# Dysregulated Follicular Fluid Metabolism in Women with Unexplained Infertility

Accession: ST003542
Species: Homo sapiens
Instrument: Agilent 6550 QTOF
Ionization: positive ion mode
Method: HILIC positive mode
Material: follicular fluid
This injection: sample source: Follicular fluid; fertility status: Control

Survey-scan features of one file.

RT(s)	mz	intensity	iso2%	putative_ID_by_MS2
56	368.4222	7.7e4	-
59	663.4496	2.5e6	10
59	874.7801	8.4e5	-	C55H100O6 [M+NH4]+
59	637.3016	8.4e5	-
59	872.7649	5.5e5	-
59	494.5628	4.7e5	-
59	522.5933	3.1e5	-
59	898.7790	2.0e5	-
59	466.5312	1.9e5	-
59	848.7638	1.9e5	-
59	654.3273	1.8e5	-
59	900.7939	1.7e5	-	C57H106NO6+
59	846.7481	1.3e5	-
59	721.5015	1.3e5	11
59	607.3865	1.2e5	-	C38H56O4P+
59	508.5422	1.2e5	-
59	304.2977	1.1e5	-
59	369.3486	9.8e4	-	C27H45+
59	896.7629	9.4e4	-
59	870.7476	6.9e4	-
59	149.0221	6.7e4	-
59	680.4745	6.7e4	-
59	480.5103	6.6e4	-
59	536.5720	5.9e4	-
59	924.7924	4.1e4	-
59	922.7772	3.8e4	-
59	551.3242	3.3e4	-
59	879.7329	3.1e4	-
59	844.7315	3.0e4	-
59	820.7312	2.9e4	-
59	332.3282	2.3e4	-
59	877.7189	2.0e4	-
59	391.2806	2.0e4	-
59	822.7456	2.0e4	-
59	599.4979	1.8e4	-
59	895.7094	1.6e4	-
59	495.2617	1.3e4	-
62	575.4983	6.1e4	-
62	430.2407	6.1e4	-
62	601.5137	4.3e4	-
62	260.2350	3.2e4	-
62	440.4059	2.7e4	-
62	410.2169	2.7e4	-
62	702.4955	2.4e4	-
62	227.1986	2.0e4	-
62	556.4368	1.4e4	-
62	512.4107	1.3e4	-
62	600.4626	1.2e4	-
64	376.2588	1.0e7	4
64	609.2771	3.6e6	7	Reserpine, C33H40N2O9 [M+H]+
64	393.2837	1.4e6	3
64	238.0980	5.6e5	32
64	434.3101	4.5e5	-
64	398.2388	3.8e5	-
64	125.0141	3.3e5	-
64	315.2297	2.5e5	-
64	286.1416	1.4e5	-	Piperine, C17H19NO3 [M+H]+
64	220.0869	1.3e5	-
64	127.0111	1.0e5	-
64	751.5063	9.6e4	-
64	207.0554	9.2e4	-	C12H12ClO+
64	599.3853	8.7e4	-
64	752.5093	7.7e4	-
64	128.0608	4.8e4	-
64	620.4312	4.6e4	-
64	576.4052	4.5e4	-
64	115.0530	4.1e4	-
64	869.8109	4.0e4	-
64	708.4848	3.8e4	-
64	658.4702	3.3e4	-
64	532.3798	3.2e4	-
64	209.0526	3.1e4	-
64	449.3445	2.2e4	-
64	678.4716	2.1e4	-
64	358.2442	1.9e4	-
64	634.4452	1.9e4	-
64	796.5337	1.8e4	-
64	615.4476	1.7e4	-
64	488.3520	1.6e4	-
64	302.1840	1.4e4	-
64	312.1577	1.4e4	-
64	579.2651	1.3e4	-
64	325.2242	1.3e4	-
67	415.2097	6.7e5	-
67	387.1792	4.3e5	-
67	288.2881	3.8e5	-
67	876.7941	3.4e5	-
67	316.2110	3.3e5	-
67	119.0846	1.6e5	-
67	153.1371	1.5e5	-
67	105.0690	1.1e5	-
67	191.1778	8.6e4	-
67	473.2611	6.6e4	-
67	902.8079	6.3e4	-
67	432.2350	6.1e4	-
67	135.1155	5.9e4	-
67	341.2658	3.7e4	-
67	151.0951	3.1e4	-
67	209.1883	2.4e4	-
67	317.3217	2.3e4	-
67	430.2969	1.8e4	-
67	474.3226	1.6e4	-
67	302.3029	1.6e4	-
70	274.2720	9.5e4	-
70	476.3024	2.5e4	-
70	432.2760	2.3e4	-
70	692.4006	2.0e4	-
70	648.3750	1.9e4	-
70	415.3167	1.6e4	-
70	388.2520	1.5e4	-
72	782.5646	2.3e6	-
72	810.5959	9.8e5	-
72	808.5792	4.9e5	-
72	812.6096	4.2e5	12
72	807.5676	2.7e5	-
72	768.5842	1.8e5	-
72	766.5689	1.1e5	-	PC O-36:5, C44H80NO7P [M+H]+
72	796.6126	8.9e4	16
72	838.6228	3.2e4	-
77	758.5653	5.7e6	-	PC 34:2, C42H80NO8P [M+H]+
77	786.5957	2.4e6	19
77	760.5786	2.3e6	10
77	784.5794	1.7e6	-
77	184.0717	1.6e5	-	C5H15NO4P+
77	734.5640	1.4e5	8
77	742.5689	9.9e4	-	PC O-34:3, C42H80NO7P [M+H]+
77	744.5826	9.2e4	-
77	770.5970	6.5e4	77
77	756.5482	6.0e4	-
77	732.5477	5.1e4	-
77	746.5968	4.5e4	-
77	774.5925	1.8e4	-
77	730.5317	1.7e4	-	PC 32:2, C40H76NO8P [M+H]+
77	706.5315	1.2e4	-
81	780.5465	2.0e5	-	C42H80NNaO8P+
81	804.5447	5.0e4	-
81	796.5204	2.9e4	-
81	100.0747	2.4e4	-
81	227.1735	1.7e4	-
81	720.5824	1.4e4	-
83	453.3400	1.0e5	5	C24H45N4O4+
83	340.2568	9.6e4	-
83	577.5140	8.2e4	11
83	603.5288	3.6e4	23
83	551.4981	2.0e4	-
86	850.7781	7.1e4	18
86	878.8041	5.6e4	7
86	807.6255	3.1e4	-
86	903.8118	2.8e4	-
89	813.6788	5.8e5	19	SM 42:2;O2, C47H93N2O6P [M+H]+
89	811.6631	5.2e5	-	SM 42:3;O2, C47H91N2O6P [M+H]+
89	785.6464	3.3e5	-	SM 40:2;O2, C45H89N2O6P [M+H]+
89	787.6595	2.2e5	9
89	729.5851	1.7e5	-
89	809.6447	8.3e4	-
89	757.6155	8.3e4	-
89	799.6620	8.1e4	-	SM 41:2;O2, C46H91N2O6P [M+H]+
89	246.2042	4.7e4	-
89	426.3540	4.0e4	-
89	566.4226	2.9e4	-
89	904.8220	2.7e4	20
89	773.6422	2.1e4	14
89	189.1004	1.9e4	-
89	750.5358	1.9e4	-
89	833.6421	1.6e4	-
89	781.6101	1.2e4	-
92	703.5702	1.8e6	11
92	701.5545	3.2e5	-	SM 34:2;O2, C39H77N2O6P [M+H]+
92	731.6006	2.3e5	10
92	801.6757	4.1e4	10
92	400.3385	3.5e4	-
92	424.3387	2.5e4	-
92	540.4222	2.3e4	-
92	717.5835	2.1e4	-
92	835.6567	2.0e4	30
92	752.5525	2.0e4	-
92	568.4513	2.0e4	-
92	274.2715	1.8e4	-
92	724.5247	1.6e4	-
92	753.5715	1.3e4	-
96	663.4482	7.3e4	11
96	725.5502	7.0e4	28
96	293.2411	6.7e4	-
96	689.5532	4.6e4	10
96	102.0900	1.9e4	-
96	741.5231	1.8e4	-
99	202.1789	9.8e5	1
99	369.3484	7.4e4	4
99	531.4027	1.5e4	-
102	675.5379	7.8e4	10
105	537.5304	3.7e4	7
105	126.1012	2.0e4	-
108	565.5614	3.1e4	-
108	338.3386	1.8e4	-
113	104.1061	7.5e5	-
113	370.2918	3.2e4	-
113	235.0585	1.5e4	-
115	368.2761	1.8e4	-
118	344.2764	1.6e4	-
118	342.2607	1.4e4	-
